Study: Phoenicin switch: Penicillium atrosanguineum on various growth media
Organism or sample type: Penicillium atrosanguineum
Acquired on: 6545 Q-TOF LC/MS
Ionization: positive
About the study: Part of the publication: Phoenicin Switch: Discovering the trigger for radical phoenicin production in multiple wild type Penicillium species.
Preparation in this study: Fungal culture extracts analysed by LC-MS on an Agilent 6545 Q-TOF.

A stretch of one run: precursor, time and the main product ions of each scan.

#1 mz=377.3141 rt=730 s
57.068 16
123.119 6
157.101 4
183.116 7
199.151 10
213.158 6
251.179 14
253.196 5
281.227 8
283.244 4
293.225 2
321.256 2
323.270 3
377.318 100

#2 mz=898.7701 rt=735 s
163.108 6
247.241 4
263.235 3
493.427 6
597.493 4
599.502 52
600.080 5
601.517 100
602.538 1
603.532 11
629.550 4
852.644 5
881.719 4
881.762 49
882.767 7
898.782 51

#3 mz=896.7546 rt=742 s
850.632 14
851.636 100
852.130 40

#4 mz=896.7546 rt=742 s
142.095 100
833.637 46
851.626 82
852.322 30
880.736 89

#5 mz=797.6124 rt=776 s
60.043 15
67.055 7
101.072 12
102.090 10
125.094 6
135.118 4
151.146 5
195.100 7
259.169 7
491.376 16
493.387 14
513.349 16
515.371 100
516.374 10
603.538 7
625.510 23
626.507 7
729.525 3

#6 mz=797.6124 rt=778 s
60.044 65
101.076 9
102.091 100
265.248 8
792.483 9
795.270 18

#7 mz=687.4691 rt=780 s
67.052 23
81.069 20
95.086 18
109.100 11
122.835 9
123.077 29
155.106 34
195.099 35
265.252 14
401.185 6
405.224 96
406.003 8
493.387 65
515.365 100
683.203 2

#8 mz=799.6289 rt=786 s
60.043 85
95.087 17
99.078 23
101.069 10
102.091 37
121.100 12
149.134 9
195.100 81
493.382 4
495.403 20
512.253 9
515.371 100
516.377 29
517.390 60
517.679 9
605.561 18
627.535 12
795.697 14

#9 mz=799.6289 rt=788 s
60.043 12
101.069 1
102.090 10
512.173 1
515.369 1
794.880 1
795.903 1
799.640 100

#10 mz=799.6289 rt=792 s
60.043 52
69.068 15
72.091 11
85.063 43
102.090 18
103.091 16
109.100 17
195.098 100
493.381 27
495.407 17
515.368 86
516.374 16
517.388 44
518.395 14
605.546 44
627.531 17
795.388 6
797.611 12

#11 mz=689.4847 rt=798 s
83.092 1
85.104 6
95.083 4
109.103 1
155.106 16
195.096 21
197.084 8
267.275 2
383.242 8
405.226 65
496.048 3
517.386 100
518.379 2
518.630 5
661.360 4
685.712 2

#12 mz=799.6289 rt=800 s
60.044 10
102.090 11
103.091 3
380.377 1
517.372 1
795.271 1
799.640 100

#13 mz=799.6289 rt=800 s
55.052 40
60.052 6
97.102 7
101.069 17
102.090 7
149.130 16
195.099 61
195.143 7
197.196 8
496.403 7
496.696 9
515.368 100
517.384 83
587.449 17
605.556 17
606.550 12
609.302 4
627.531 11

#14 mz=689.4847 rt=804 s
60.044 92
71.047 36
109.103 17
151.142 53
158.961 11
195.095 35
204.958 11
288.921 33
405.218 45
407.293 43
466.810 64
517.387 100

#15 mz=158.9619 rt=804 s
90.977 100
92.872 14

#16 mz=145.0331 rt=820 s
55.934 5
60.987 1
62.982 16
71.050 1
96.960 17
103.955 7
104.009 100
117.936 1

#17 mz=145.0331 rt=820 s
55.933 18
58.959 3
60.985 9
62.929 9
62.982 100
72.936 2
103.953 6
104.009 62
104.031 1

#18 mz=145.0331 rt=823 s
55.934 12
60.986 1
62.929 4
62.982 100
73.945 1
96.961 2
103.957 3
104.009 39

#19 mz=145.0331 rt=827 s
43.018 1
53.948 2
55.934 19
56.024 1
60.987 4
62.928 7
62.982 100
85.946 2
96.961 5
99.961 1
103.957 6
104.009 53

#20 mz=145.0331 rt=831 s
43.054 2
55.934 7
62.929 2
62.982 12
88.982 2
96.960 12
98.958 1
103.957 3
104.009 100
122.023 1
124.955 1
145.036 2

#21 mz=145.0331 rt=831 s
41.038 2
55.934 15
59.940 3
62.929 7
62.982 100
63.012 2
67.936 3
71.927 2
73.946 2
96.957 1
104.008 45

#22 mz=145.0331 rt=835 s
43.018 4
55.934 12
59.939 1
62.930 2
62.982 100
85.946 4
96.960 6
99.962 2
104.008 37
105.017 2

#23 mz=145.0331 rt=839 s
43.017 4
55.934 18
59.942 2
60.987 3
62.982 100
69.034 2
73.946 2
96.960 6
99.044 2
100.075 2
102.948 5
104.009 37
